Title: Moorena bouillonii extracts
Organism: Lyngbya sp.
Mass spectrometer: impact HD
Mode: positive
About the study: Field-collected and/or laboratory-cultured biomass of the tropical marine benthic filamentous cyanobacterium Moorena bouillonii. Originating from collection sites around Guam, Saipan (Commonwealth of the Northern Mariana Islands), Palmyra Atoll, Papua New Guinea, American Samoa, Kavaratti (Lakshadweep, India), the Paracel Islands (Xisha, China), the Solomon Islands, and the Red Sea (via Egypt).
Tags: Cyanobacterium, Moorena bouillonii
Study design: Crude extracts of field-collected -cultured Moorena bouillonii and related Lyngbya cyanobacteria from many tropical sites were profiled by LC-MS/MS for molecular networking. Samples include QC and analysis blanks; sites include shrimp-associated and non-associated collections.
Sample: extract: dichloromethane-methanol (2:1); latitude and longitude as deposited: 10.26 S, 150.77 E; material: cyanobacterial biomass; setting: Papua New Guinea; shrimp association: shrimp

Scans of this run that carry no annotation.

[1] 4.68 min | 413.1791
dominant [>50%] | 273.0148
major [15-50%] | 413.1770
minor [4-15%] | 97.0355	109.0366	109.0730	119.0598	121.0735	147.0581	157.0787	271.1903	274.0204	288.1941

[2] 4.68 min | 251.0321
dominant [>50%] | 152.0389	153.0465	251.0323
major [15-50%] | 77.0059	95.0190	174.9946	215.0080	233.0206
minor [4-15%] | 105.0172	138.9685	151.0315	154.0504	156.9815	168.0358	169.0429	179.0397	234.0247

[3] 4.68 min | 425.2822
dominant [>50%] | 315.1086	425.2820
major [15-50%] | 114.1001	149.0007	167.0823
minor [4-15%] | 107.0582	109.0726	115.1041	135.0906	159.0980	188.9954	301.1287	316.1128	317.1242
trace [<4%] | 105.0418	121.0741	147.0932	205.1759	365.2749	423.2667

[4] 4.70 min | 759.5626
dominant [>50%] | 759.5613

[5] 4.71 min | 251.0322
dominant [>50%] | 152.0390	153.0466	174.9953	251.0315
major [15-50%] | 95.0189	215.0092	233.0196
minor [4-15%] | 77.0065	105.0168	151.0315	154.0508	156.9822	168.0348	169.0437	175.9974	234.0231

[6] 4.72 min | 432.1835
dominant [>50%] | 396.2055
major [15-50%] | 360.2273	397.2087	398.2030
minor [4-15%] | 169.0343	182.0434	361.2304	399.2058	432.1827

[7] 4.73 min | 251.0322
dominant [>50%] | 152.0398	153.0462	251.0324
major [15-50%] | 77.0049	95.0192	174.9942	215.0086	233.0197
minor [4-15%] | 105.0154	151.0330	156.9835	168.0353	169.0436	175.9975	179.0432	234.0228
trace [<4%] | 154.0500	193.0050

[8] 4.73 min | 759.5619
dominant [>50%] | 759.5621
trace [<4%] | 224.1494	391.2759

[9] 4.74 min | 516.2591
dominant [>50%] | 398.2753
major [15-50%] | 177.0679	399.2791	400.2733	480.2802
minor [4-15%] | 193.1010	207.0809	223.1137	295.1757	362.2973	481.2850	482.2777

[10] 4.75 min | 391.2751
dominant [>50%] | 251.0323
major [15-50%] | 391.2743
minor [4-15%] | 153.0470	233.0206	252.0361

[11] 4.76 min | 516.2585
dominant [>50%] | 398.2754
major [15-50%] | 177.0679	399.2783	400.2736	480.2823
minor [4-15%] | 193.1007	207.0808	295.1759	362.2966	401.2755	481.2839	482.2802

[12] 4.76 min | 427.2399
dominant [>50%] | 396.2060
major [15-50%] | 360.2270	427.2389
minor [4-15%] | 95.0557	116.0254	126.0114	167.0825	169.0347	182.0439	299.1226	301.1213	315.1096	425.2808

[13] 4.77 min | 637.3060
dominant [>50%] | 581.2413
major [15-50%] | 337.0144	393.0792	525.1771	582.2446	637.3052
minor [4-15%] | 147.0935	239.0315	338.0183	394.0825	469.1133	526.1804	583.2453

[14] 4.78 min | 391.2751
dominant [>50%] | 251.0320
major [15-50%] | 391.2744
minor [4-15%] | 153.0467	233.0203	252.0354

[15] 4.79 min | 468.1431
dominant [>50%] | 394.1896	430.1674	432.1650
major [15-50%] | 395.1929	396.1874	431.1707	433.1678
minor [4-15%] | 169.0344	182.0434	358.2122	397.1903	434.1631	466.1455	468.1427

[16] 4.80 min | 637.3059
dominant [>50%] | 581.2416
major [15-50%] | 337.0144	393.0795	525.1780	582.2451	637.3055
minor [4-15%] | 147.0934	239.0319	338.0177	394.0837	469.1126	526.1808	583.2482

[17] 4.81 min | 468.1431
dominant [>50%] | 394.1896	430.1677	432.1651
major [15-50%] | 395.1929	396.1872	431.1712
minor [4-15%] | 169.0342	182.0431	358.2112	397.1896	433.1682	434.1630	466.1451	468.1427

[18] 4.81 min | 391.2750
dominant [>50%] | 251.0321
major [15-50%] | 391.2743
minor [4-15%] | 153.0468	233.0208	252.0351

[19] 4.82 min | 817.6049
dominant [>50%] | 817.6048
trace [<4%] | 224.1484	391.2737	392.2764	425.2812	427.2393

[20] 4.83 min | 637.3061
dominant [>50%] | 581.2419
major [15-50%] | 337.0145	393.0800	525.1782	582.2451	637.3054
minor [4-15%] | 147.0935	239.0319	338.0187	394.0835	469.1140	526.1816	583.2480

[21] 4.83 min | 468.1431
dominant [>50%] | 394.1899	430.1678	432.1654
major [15-50%] | 395.1935	396.1873	431.1712	433.1685
minor [4-15%] | 169.0344	182.0435	358.2118	397.1903	434.1629	466.1457	468.1431

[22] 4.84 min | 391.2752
dominant [>50%] | 251.0323	391.2740
minor [4-15%] | 153.0462	233.0209	252.0355

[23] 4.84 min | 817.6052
dominant [>50%] | 817.6046
trace [<4%] | 224.1472	391.2741	392.2796	399.2059	427.2426	737.5130

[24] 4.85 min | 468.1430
dominant [>50%] | 394.1902	430.1680	432.1654
major [15-50%] | 395.1933	396.1877	431.1714
minor [4-15%] | 126.0113	169.0343	182.0435	358.2111	397.1901	433.1686	434.1631	466.1455	468.1427

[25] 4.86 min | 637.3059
dominant [>50%] | 581.2419
major [15-50%] | 337.0146	393.0797	525.1779	582.2452	637.3057
minor [4-15%] | 147.0933	239.0315	394.0833	469.1141	526.1815	583.2481

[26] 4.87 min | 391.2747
dominant [>50%] | 251.0321
major [15-50%] | 391.2760
minor [4-15%] | 95.0186	148.9998	153.0475	233.0199	252.0356

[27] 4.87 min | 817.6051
dominant [>50%] | 817.6042
trace [<4%] | 224.1484	399.2025	737.5227

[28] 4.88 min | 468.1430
dominant [>50%] | 394.1898	430.1678	432.1651
major [15-50%] | 395.1933	396.1875	431.1712	433.1683
minor [4-15%] | 169.0343	182.0435	358.2116	397.1901	434.1631	466.1449	468.1428

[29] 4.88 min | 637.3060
dominant [>50%] | 581.2421
major [15-50%] | 337.0139	393.0796	525.1780	582.2452	637.3055
minor [4-15%] | 147.0939	239.0307	338.0171	394.0832	469.1135	526.1807	583.2489

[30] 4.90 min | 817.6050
dominant [>50%] | 817.6043
minor [4-15%] | 224.1475	737.5201
trace [<4%] | 210.1303	273.0215	346.1356	359.2490	391.2716	413.1807	414.1851	427.1946	427.2408	428.2474	429.2624	451.3242	452.1462	454.1490	495.3427	637.3077	814.4653	815.5031	815.5887
